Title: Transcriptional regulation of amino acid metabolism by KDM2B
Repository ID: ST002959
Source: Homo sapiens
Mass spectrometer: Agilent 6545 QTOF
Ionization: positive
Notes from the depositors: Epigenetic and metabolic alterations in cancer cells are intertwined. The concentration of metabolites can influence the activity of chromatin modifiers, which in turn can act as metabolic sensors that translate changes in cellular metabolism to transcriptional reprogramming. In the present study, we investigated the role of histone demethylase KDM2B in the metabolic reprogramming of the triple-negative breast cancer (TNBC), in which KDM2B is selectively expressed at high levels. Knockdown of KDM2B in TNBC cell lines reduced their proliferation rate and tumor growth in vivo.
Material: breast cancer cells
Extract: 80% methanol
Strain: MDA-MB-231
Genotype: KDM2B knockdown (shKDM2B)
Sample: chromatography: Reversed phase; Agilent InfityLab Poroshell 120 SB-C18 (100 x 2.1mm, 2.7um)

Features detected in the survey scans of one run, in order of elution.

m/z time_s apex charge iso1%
342.0693 88 2.1e5 - -
260.9296 88 2.1e5 - -
244.0923 88 1.5e6 - -
258.9323 88 5.4e5 - -
266.0743 88 4.3e5 - -
320.9322 88 3.3e5 - -
587.9478 88 2.7e5 - -
185.0417 89 7.8e5 - -
208.0267 89 6.4e5 - -
230.0088 89 5.7e5 - -
226.9510 89 3.3e5 - -
203.2225 89 2.8e5 - -
235.6334 89 2.3e5 - -
106.0501 90 1.5e6 - -
114.0663 90 1.3e6 - -
235.9958 90 6.7e5 - -
198.0967 90 5.4e5 - -
216.9219 90 4.0e5 - -
260.1964 90 3.6e5 - -
464.3731 90 3.5e5 1 35
89.0794 90 2.8e5 - -
249.9821 90 2.8e5 - -
257.9773 90 2.5e5 - -
262.0847 90 2.0e5 - -
225.0356 90 2.0e5 - -
311.9821 90 1.9e5 - -
207.0427 90 1.7e6 - -
229.0247 90 1.3e6 - -
227.0630 90 4.3e5 - -
573.9484 90 4.1e5 - -
392.1295 90 2.3e5 - -
213.1593 90 2.2e5 - -
256.8202 90 2.1e5 - -
595.9301 90 1.8e5 - -
290.0002 90 1.8e5 - -
551.9656 91 1.0e6 1 17
217.0675 91 9.3e5 - -
420.3183 91 7.4e5 1 17
426.9904 91 5.4e5 - -
246.1444 91 4.4e5 - -
212.1124 91 3.3e5 - -
589.0433 91 3.2e5 - -
174.1273 91 2.6e5 - -
288.1950 91 2.3e5 - -
508.1701 91 2.0e5 - -
237.0533 91 1.8e5 - -
383.1642 91 1.7e5 - -
201.1231 91 1.7e5 - -
226.1043 92 9.1e5 - -
220.0081 92 7.2e5 - -
301.1104 92 6.8e5 - -
230.1131 92 5.5e5 1 25
282.0085 92 5.4e5 - -
255.0952 92 4.7e5 - -
222.0056 92 2.9e5 - -
87.0808 92 2.9e5 - -
197.0531 92 2.4e5 - -
725.1663 92 2.1e5 1 40
277.9664 92 2.0e5 - -
129.0546 92 1.9e5 - -
312.1646 92 1.7e5 - -
287.9956 92 1.6e5 - -
279.9639 92 1.6e5 - -
190.9924 92 1.2e6 - -
235.1641 92 1.2e6 - -
196.0729 92 1.2e6 - -
257.1465 92 4.7e5 - -
200.9319 92 4.4e5 - -
218.0548 92 3.1e5 - -
254.5884 92 3.1e5 - -
536.3937 92 2.7e5 1 49
212.9740 92 2.6e5 - -
310.9509 92 2.3e5 - -
298.0241 92 1.7e5 - -
280.0916 92 1.7e5 - -
322.1067 93 4.8e5 - -
267.0580 93 3.4e5 - -
158.0960 93 3.0e5 - -
251.0692 93 2.9e5 - -
192.1588 93 2.6e5 - -
241.1151 93 2.3e5 - -
252.0950 93 2.1e5 - -
159.9690 93 1.7e5 - -
164.0914 94 5.6e5 - -
468.0288 94 4.7e5 1 13
695.1311 94 4.0e5 - -
490.0120 94 3.7e5 - -
245.0765 94 3.0e5 - -
717.1156 94 2.9e5 - -
511.9924 94 2.8e5 - -
612.0703 94 2.6e5 - -
166.0860 94 2.6e5 - -
152.0563 94 2.4e5 - -
120.0654 94 1.4e6 - -
141.9584 94 2.3e5 - -
178.0857 95 9.3e5 - -
360.0822 95 6.6e5 - -
179.0634 95 6.5e5 - -
590.0890 95 4.1e5 - -
306.1652 95 3.2e5 - -
376.0387 95 2.8e5 - -
606.9180 96 8.5e5 1 16
158.9639 96 6.7e5 - -
150.9685 96 6.2e5 - -
134.9962 96 3.8e5 - -
227.0421 96 3.8e5 - -
422.0357 96 3.8e5 - -
592.9406 96 3.1e5 - -
406.1452 96 2.5e5 - -
625.1143 96 2.4e5 1 23
136.9529 96 2.1e5 - -
405.0084 96 2.1e5 - -
396.0233 96 1.7e5 - -
288.2022 96 1.5e6 1 10
234.1440 96 1.3e6 - -
228.0970 96 7.3e5 - -
144.6048 96 5.4e5 - -
102.9705 96 4.3e5 - -
181.9866 96 3.8e5 - -
129.0658 96 2.4e5 - -
150.0546 97 1.2e6 - -
158.1172 97 6.6e5 - -
681.1210 97 3.8e5 - -
371.1120 97 3.5e5 - -
208.0809 97 3.0e5 - -
113.0597 97 1.9e5 - -
659.1370 98 1.2e6 - -
374.0414 98 9.3e5 - -
671.1473 98 5.4e5 - -
655.1540 98 4.6e5 - -
215.0808 98 4.6e5 - -
429.1537 98 3.3e5 - -
966.2207 98 2.3e5 - -
354.0949 98 7.7e5 - -
944.2390 98 6.3e5 1 53
653.1279 98 3.7e5 - -
196.1805 98 3.6e5 - -
491.1561 98 2.7e5 - -
181.0439 98 2.6e5 - -
668.0854 98 2.5e5 - -
113.0346 98 2.2e5 - -
952.2308 98 2.2e5 - -
735.1187 98 1.8e5 - -
645.1472 99 1.1e6 1 26
162.0217 99 9.6e5 - -
993.1788 99 7.3e5 1 49
245.0585 99 6.8e5 - -
647.1649 99 6.5e5 - -
274.1033 99 6.3e5 - -
1075.7997 99 5.0e5 2 92
583.2020 99 4.3e5 - -
957.7181 99 4.1e5 1 53
247.1395 99 4.0e5 - -
669.0919 99 3.6e5 - -
613.2130 99 3.0e5 - -
1086.7866 99 2.6e5 - -
356.0750 99 1.9e5 - -
1100.2685 100 7.1e5 2 115
946.7297 100 7.0e5 2 120
307.1008 100 5.4e5 - -
513.0630 100 5.3e5 - -
1124.7396 100 3.3e5 2 122
173.0906 100 3.3e5 - -
322.0698 100 3.3e5 - -
1111.2596 100 3.2e5 2 80
321.0853 100 3.1e5 - -
362.0104 100 2.6e5 - -
867.9974 100 2.4e5 - -
540.1601 100 2.3e5 - -
95.0858 100 2.0e5 - -
161.0957 100 1.8e5 - -
686.0980 101 1.4e6 - -
971.7002 101 4.7e5 - -
414.4194 101 3.3e5 - -
804.1776 101 3.1e5 2 65
542.0687 101 2.2e5 - -
675.1071 101 2.2e5 - -
359.5210 101 1.8e5 - -
108.0445 101 1.8e5 - -
751.1127 101 1.7e5 - -
251.0694 101 1.4e6 - -
361.0011 101 3.0e5 - -
229.1544 101 2.5e5 - -
512.5590 101 2.3e5 - -
254.5889 101 2.2e5 - -
393.0282 101 1.8e5 - -
473.1357 102 5.5e5 1 29
113.0210 102 4.5e5 - -
163.0598 102 4.4e5 - -
815.0862 102 4.3e5 - -
231.0971 102 3.5e5 - -
325.1062 102 2.6e5 - -
225.6220 103 6.7e5 - -
158.0444 103 6.6e5 - -
282.1186 103 6.2e5 - -
190.9630 103 5.3e5 - -
450.2376 103 4.5e5 - -
379.1273 103 4.1e5 - -
687.1006 103 3.6e5 - -
207.9662 103 3.1e5 - -
